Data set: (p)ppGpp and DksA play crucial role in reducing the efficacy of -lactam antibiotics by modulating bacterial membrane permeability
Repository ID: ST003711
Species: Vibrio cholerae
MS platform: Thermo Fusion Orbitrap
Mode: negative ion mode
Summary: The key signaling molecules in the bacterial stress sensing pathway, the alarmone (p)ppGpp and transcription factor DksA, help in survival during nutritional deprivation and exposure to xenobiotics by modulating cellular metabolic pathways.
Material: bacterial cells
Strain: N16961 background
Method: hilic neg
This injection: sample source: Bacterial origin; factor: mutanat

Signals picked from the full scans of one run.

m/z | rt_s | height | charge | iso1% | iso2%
666.3084 | 125 | 6.3e3 | - | - | -
82.9717 | 127 | 4.5e4 | - | - | -
410.2218 | 127 | 2.7e4 | - | - | -
218.9409 | 127 | 1.9e4 | - | - | -
482.6542 | 127 | 1.8e4 | - | - | -
408.9878 | 127 | 1.7e4 | 3 | 41 | -
640.3329 | 127 | 1.5e4 | - | - | -
605.6624 | 127 | 1.4e4 | - | - | -
291.2099 | 127 | 1.3e4 | - | - | -
446.6530 | 127 | 1.3e4 | - | - | -
749.0020 | 127 | 1.2e4 | - | - | -
277.4782 | 127 | 1.1e4 | - | - | -
353.9876 | 127 | 1.1e4 | - | - | -
319.2411 | 127 | 1.0e4 | - | - | -
839.6714 | 127 | 1.0e4 | - | - | -
604.3319 | 127 | 9.6e3 | - | - | -
218.9026 | 127 | 9.1e3 | - | - | -
394.2814 | 127 | 9.0e3 | - | - | -
116.0351 | 129 | 4.3e4 | - | - | -
129.0192 | 129 | 3.9e4 | - | - | -
128.0352 | 129 | 3.7e4 | - | - | -
88.0038 | 129 | 2.3e4 | - | - | -
158.0822 | 129 | 2.2e4 | - | - | -
129.0556 | 130 | 4.5e4 | - | - | -
142.0508 | 130 | 3.5e4 | - | - | -
102.0195 | 130 | 3.0e4 | - | - | -
144.8696 | 130 | 2.8e4 | - | - | -
173.0819 | 130 | 1.8e4 | - | - | -
187.0976 | 130 | 1.8e4 | - | - | -
100.0039 | 130 | 1.6e4 | - | - | -
190.0370 | 130 | 1.5e4 | - | - | -
159.0662 | 130 | 1.5e4 | - | - | -
257.2400 | 130 | 1.1e4 | - | - | -
100.0402 | 130 | 9.6e3 | - | - | -
199.1340 | 130 | 9.0e3 | - | - | -
185.0091 | 130 | 7.1e3 | - | - | -
265.1326 | 132 | 4.3e4 | - | - | -
424.2472 | 132 | 3.9e4 | - | - | -
112.0402 | 132 | 3.5e4 | - | - | -
98.0246 | 132 | 3.3e4 | - | - | -
115.9205 | 132 | 2.9e4 | - | - | -
186.9829 | 132 | 2.4e4 | - | - | -
300.1930 | 132 | 2.1e4 | - | - | -
194.9059 | 132 | 2.1e4 | - | - | -
157.0141 | 132 | 1.9e4 | - | - | -
177.0403 | 132 | 1.9e4 | - | - | -
375.2754 | 132 | 1.8e4 | - | - | -
166.9752 | 132 | 1.7e4 | - | - | -
185.1183 | 132 | 1.5e4 | - | - | -
144.0665 | 132 | 1.4e4 | - | - | -
168.8320 | 132 | 1.2e4 | - | - | -
202.9604 | 132 | 1.2e4 | - | - | -
145.0869 | 132 | 1.2e4 | - | - | -
131.0712 | 132 | 1.2e4 | - | - | -
134.8647 | 132 | 1.2e4 | - | - | -
136.8928 | 132 | 1.2e4 | - | - | -
297.2437 | 132 | 1.1e4 | - | - | -
141.0191 | 132 | 1.0e4 | - | - | -
83.0137 | 132 | 9.5e3 | - | - | -
160.8436 | 132 | 8.8e3 | - | - | -
215.0198 | 132 | 8.7e3 | - | - | -
247.0760 | 132 | 8.3e3 | - | - | -
171.0662 | 132 | 7.9e3 | - | - | -
127.0763 | 132 | 7.8e3 | - | - | -
247.0396 | 132 | 7.6e3 | - | - | -
113.0606 | 132 | 7.4e3 | - | - | -
238.0489 | 132 | 7.2e3 | - | - | -
160.0073 | 132 | 7.2e3 | - | - | -
645.4506 | 132 | 6.5e3 | - | - | -
187.0612 | 132 | 5.0e3 | - | - | -
336.6915 | 134 | 4.0e4 | - | - | -
245.0603 | 134 | 3.7e4 | - | - | -
227.1038 | 134 | 3.6e4 | - | - | -
324.0232 | 134 | 2.7e4 | - | - | -
410.6242 | 134 | 2.7e4 | - | - | -
199.0724 | 134 | 2.7e4 | - | - | -
186.8285 | 134 | 2.7e4 | - | - | -
122.0407 | 134 | 2.5e4 | - | - | -
316.0820 | 134 | 2.2e4 | - | - | -
262.7589 | 134 | 2.1e4 | - | - | -
244.7875 | 134 | 1.8e4 | - | - | -
292.0708 | 134 | 1.7e4 | - | - | -
486.5540 | 134 | 1.5e4 | - | - | -
262.0393 | 134 | 1.5e4 | - | - | -
166.8605 | 134 | 1.4e4 | - | - | -
336.1699 | 134 | 1.3e4 | - | - | -
155.9110 | 134 | 1.1e4 | - | - | -
338.6889 | 134 | 1.1e4 | - | - | -
168.8575 | 134 | 1.1e4 | - | - | -
158.8466 | 134 | 1.0e4 | - | - | -
474.2217 | 134 | 1.0e4 | - | - | -
403.3067 | 134 | 1.0e4 | - | - | -
326.1878 | 134 | 9.6e3 | - | - | -
704.3576 | 134 | 9.1e3 | - | - | -
185.1547 | 134 | 9.1e3 | - | - | -
159.1025 | 134 | 8.7e3 | - | - | -
185.0819 | 134 | 8.6e3 | - | - | -
161.8422 | 134 | 8.4e3 | - | - | -
127.0165 | 134 | 8.4e3 | - | - | -
153.0192 | 134 | 7.4e3 | - | - | -
